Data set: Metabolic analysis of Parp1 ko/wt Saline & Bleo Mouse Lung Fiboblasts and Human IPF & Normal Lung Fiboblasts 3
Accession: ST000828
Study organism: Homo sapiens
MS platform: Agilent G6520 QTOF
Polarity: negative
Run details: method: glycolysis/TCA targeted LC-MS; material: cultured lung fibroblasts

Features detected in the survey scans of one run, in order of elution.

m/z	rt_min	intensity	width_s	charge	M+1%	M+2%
940.005	16.27	6.6e2	25	-	-	-
284.267	16.28	1.4e3	65	-	-	-
115.075	16.32	1.0e3	16	-	-	-
176.044	16.32	9.2e2	16	-	-	-
350.039	16.32	7.9e2	12	-	-	-
121.030	16.35	9.5e2	23	-	-	-
155.081	16.35	7.3e2	20	-	-	-
679.105	16.35	6.4e2	7	-	-	-
160.007	16.37	1.6e3	20	-	-	-
260.088	16.37	1.4e3	19	-	-	-
249.034	16.37	1.2e3	4	-	-	-
388.012	16.37	1.0e3	23	-	-	-
310.072	16.37	7.0e2	17	-	-	-
674.091	16.37	6.9e2	8	-	-	-
695.077	16.38	7.1e2	18	-	-	-
304.059	16.38	6.5e2	12	-	-	-
210.088	16.40	1.1e3	11	-	-	-
248.075	16.40	9.6e2	12	-	-	-
978.976	16.40	6.8e2	55	-	-	-
223.023	16.40	5.9e2	20	-	-	-
242.078	16.42	9.4e2	16	-	-	-
155.084	16.42	7.7e2	9	-	-	-
261.062	16.43	1.2e3	15	-	-	-
145.060	16.43	1.1e3	21	-	-	-
403.989	16.43	1.0e3	17	-	-	-
171.137	16.43	8.9e2	59	-	-	-
354.053	16.43	8.4e2	25	-	-	-
679.101	16.43	8.1e2	11	-	-	-
143.102	16.45	9.4e2	12	-	-	-
417.965	16.45	5.8e2	15	-	-	-
210.086	16.47	1.2e3	8	-	-	-
366.037	16.47	9.1e2	10	-	-	-
153.065	16.47	7.1e2	19	-	-	-
185.057	16.47	6.3e2	12	-	-	-
129.045	16.47	6.0e2	7	-	-	-
401.990	16.48	1.6e3	28	-	-	-
241.217	16.48	1.1e3	68	-	-	-
403.985	16.48	9.4e2	24	-	-	-
197.056	16.50	1.0e3	19	-	-	-
285.099	16.50	9.8e2	49	-	-	-
958.397	16.50	8.3e2	15	1	61	-
121.034	16.50	6.0e2	20	-	-	-
121.028	16.52	6.5e2	12	-	-	-
1029.436	16.52	6.1e2	13	1	68	-
318.074	16.53	1.6e3	21	-	-	-
227.200	16.55	1.1e3	31	-	-	-
487.288	16.55	6.5e2	16	-	-	-
258.920	16.60	1.1e3	67	-	-	-
136.935	16.60	6.2e2	34	-	-	-
285.101	16.62	9.4e2	11	-	-	-
152.937	16.62	7.3e2	64	-	-	-
233.925	16.62	7.1e2	9	-	-	-
325.017	16.63	8.4e2	8	-	-	-
487.280	16.65	8.0e2	5	-	-	-
311.168	16.67	6.2e2	8	-	-	-
229.086	16.67	5.9e2	8	-	-	-
168.039	16.68	6.6e2	9	-	-	-
288.907	16.70	1.2e3	21	-	-	-
1005.977	16.72	7.8e2	17	-	-	-
1080.009	16.72	7.5e2	83	-	-	-
192.957	16.72	7.2e2	29	-	-	-
223.021	16.73	8.7e2	5	-	-	-
176.044	16.73	6.7e2	19	-	-	-
143.108	16.75	9.1e2	20	-	-	-
487.285	16.77	6.8e2	40	-	-	-
284.124	16.78	1.1e3	13	-	-	-
299.001	16.78	7.4e2	12	-	-	-
277.016	16.78	6.7e2	12	-	-	-
277.021	16.80	8.2e2	11	-	-	-
199.071	16.80	6.9e2	7	-	-	-
982.304	16.83	6.9e2	6	-	-	-
247.086	16.87	1.3e3	15	-	-	-
257.079	16.87	8.4e2	9	-	-	-
253.216	16.87	7.0e2	8	-	-	-
351.100	16.88	1.4e3	18	-	-	-
267.090	16.88	1.0e3	13	-	-	-
285.103	16.88	8.0e2	7	-	-	-
274.107	16.90	1.6e3	10	-	-	-
275.104	16.90	7.1e2	16	-	-	-
142.019	16.90	6.4e2	5	-	-	-
121.031	16.90	5.9e2	11	-	-	-
144.067	16.90	5.8e2	13	-	-	-
293.113	16.92	1.1e3	11	-	-	-
369.071	16.92	6.5e2	13	-	-	-
193.053	16.93	9.3e2	48	-	-	-
517.111	16.93	8.7e2	10	-	-	-
227.202	16.93	7.5e2	18	-	-	-
389.056	16.93	7.2e2	15	-	-	-
174.952	16.93	6.5e2	5	-	-	-
129.094	16.93	6.4e2	21	-	-	-
215.126	16.95	1.4e3	14	-	-	-
192.020	16.95	1.4e3	9	-	-	-
421.062	16.95	1.4e3	11	-	-	-
273.121	16.95	1.3e3	8	-	-	-
239.060	16.95	1.2e3	14	-	-	-
562.134	16.95	7.5e2	12	-	-	-
443.046	16.95	5.9e2	8	-	-	-
219.065	16.97	1.4e3	7	-	-	-
210.929	16.97	1.1e3	11	-	-	-
373.085	16.97	1.0e3	12	-	-	-
